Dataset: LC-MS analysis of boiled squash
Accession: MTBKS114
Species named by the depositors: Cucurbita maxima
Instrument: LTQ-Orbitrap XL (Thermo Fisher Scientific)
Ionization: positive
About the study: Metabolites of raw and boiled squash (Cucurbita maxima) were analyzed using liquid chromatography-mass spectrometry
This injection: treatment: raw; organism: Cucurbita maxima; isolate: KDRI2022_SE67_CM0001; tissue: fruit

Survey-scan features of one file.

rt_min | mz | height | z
10.60 | 210.057 | 1.1e5 | -
10.63 | 447.973 | 1.3e5 | -
10.63 | 210.056 | 1.2e5 | -
10.63 | 210.064 | 1.0e5 | -
10.63 | 621.053 | 8.8e4 | -
10.66 | 279.107 | 4.6e5 | 1
10.66 | 308.021 | 4.3e5 | 2
10.66 | 601.046 | 3.4e5 | 1
10.66 | 445.975 | 2.8e5 | -
10.66 | 157.013 | 2.7e5 | -
10.66 | 385.061 | 2.6e5 | 1
10.66 | 402.088 | 2.0e5 | 1
10.66 | 404.035 | 1.7e5 | 2
10.66 | 187.126 | 1.6e5 | -
10.66 | 631.008 | 1.5e5 | 1
10.66 | 448.972 | 7.9e4 | -
10.68 | 147.029 | 5.6e5 | 1
10.68 | 261.097 | 1.7e5 | 1
10.68 | 407.043 | 1.5e5 | 1
10.74 | 274.092 | 6.8e5 | 1
10.74 | 162.080 | 1.9e5 | -
10.74 | 162.083 | 9.0e4 | -
10.76 | 323.145 | 6.0e5 | 1
10.76 | 262.998 | 4.2e5 | 1
10.76 | 337.160 | 1.9e5 | 1
10.76 | 144.066 | 1.6e5 | -
10.76 | 235.166 | 1.5e5 | -
10.76 | 287.980 | 1.5e5 | -
10.76 | 163.073 | 7.9e4 | -
10.79 | 184.058 | 2.6e5 | -
10.79 | 290.135 | 2.4e5 | 1
10.79 | 346.124 | 2.2e5 | 1
10.79 | 162.072 | 2.0e5 | -
10.79 | 200.032 | 2.0e5 | -
10.79 | 120.066 | 1.5e5 | -
10.79 | 360.140 | 1.2e5 | 1
10.79 | 162.081 | 7.8e4 | -
10.82 | 158.003 | 5.9e5 | -
10.82 | 130.050 | 4.6e5 | -
10.84 | 470.144 | 4.1e5 | 1
10.84 | 188.092 | 2.1e5 | 1
10.84 | 352.117 | 7.5e4 | -
10.87 | 208.191 | 1.4e5 | 1
10.87 | 217.118 | 1.2e5 | -
10.92 | 383.145 | 8.7e4 | -
10.95 | 204.134 | 3.7e5 | 1
10.97 | 117.055 | 8.5e4 | -
11.00 | 235.185 | 9.5e4 | -
11.00 | 235.175 | 9.1e4 | -
11.03 | 164.074 | 1.6e5 | -
11.16 | 145.050 | 4.2e5 | -
11.16 | 206.012 | 1.0e5 | -
11.16 | 277.068 | 9.7e4 | -
11.16 | 285.174 | 8.9e4 | -
11.19 | 261.096 | 9.2e4 | -
11.22 | 176.055 | 2.3e5 | 1
11.22 | 368.155 | 1.1e5 | 1
11.24 | 206.066 | 1.8e5 | -
11.27 | 369.187 | 1.8e5 | 1
11.27 | 324.129 | 1.3e5 | 1
11.30 | 130.048 | 4.0e5 | -
11.30 | 130.047 | 1.2e5 | -
11.32 | 188.092 | 3.5e5 | 1
11.32 | 206.102 | 3.5e5 | 1
11.32 | 292.103 | 1.1e5 | -
11.32 | 251.160 | 9.4e4 | -
11.35 | 236.969 | 1.4e5 | -
11.35 | 130.054 | 9.8e4 | -
11.35 | 491.145 | 9.5e4 | -
11.35 | 170.081 | 9.4e4 | -
11.35 | 133.515 | 7.3e4 | -
11.38 | 393.090 | 1.4e5 | -
11.38 | 175.108 | 8.8e4 | -
11.38 | 467.109 | 8.5e4 | -
11.38 | 813.219 | 7.3e4 | 1
11.38 | 264.048 | 7.3e4 | -
11.40 | 319.071 | 2.8e5 | 1
11.40 | 271.001 | 7.8e4 | -
11.40 | 229.975 | 7.5e4 | -
11.40 | 463.114 | 7.4e4 | 1
11.40 | 335.074 | 7.2e4 | -
11.43 | 246.019 | 1.0e5 | -
11.48 | 426.160 | 1.1e5 | 1
11.51 | 338.144 | 3.0e5 | -
11.53 | 145.050 | 5.7e5 | -
11.53 | 102.091 | 3.3e5 | -
11.56 | 319.100 | 7.7e4 | -
11.56 | 315.148 | 7.6e4 | -
11.59 | 209.102 | 6.1e5 | 1
11.59 | 163.060 | 5.2e5 | 1
11.59 | 342.176 | 4.0e5 | 1
11.59 | 441.155 | 3.5e5 | 1
11.59 | 254.160 | 2.6e5 | 1
11.59 | 279.065 | 2.1e5 | 1
11.59 | 231.084 | 2.0e5 | 1
11.59 | 176.092 | 1.4e5 | -
11.59 | 325.071 | 1.1e5 | -
11.59 | 144.541 | 8.8e4 | -
11.59 | 236.061 | 8.6e4 | -
11.59 | 340.109 | 8.1e4 | 2
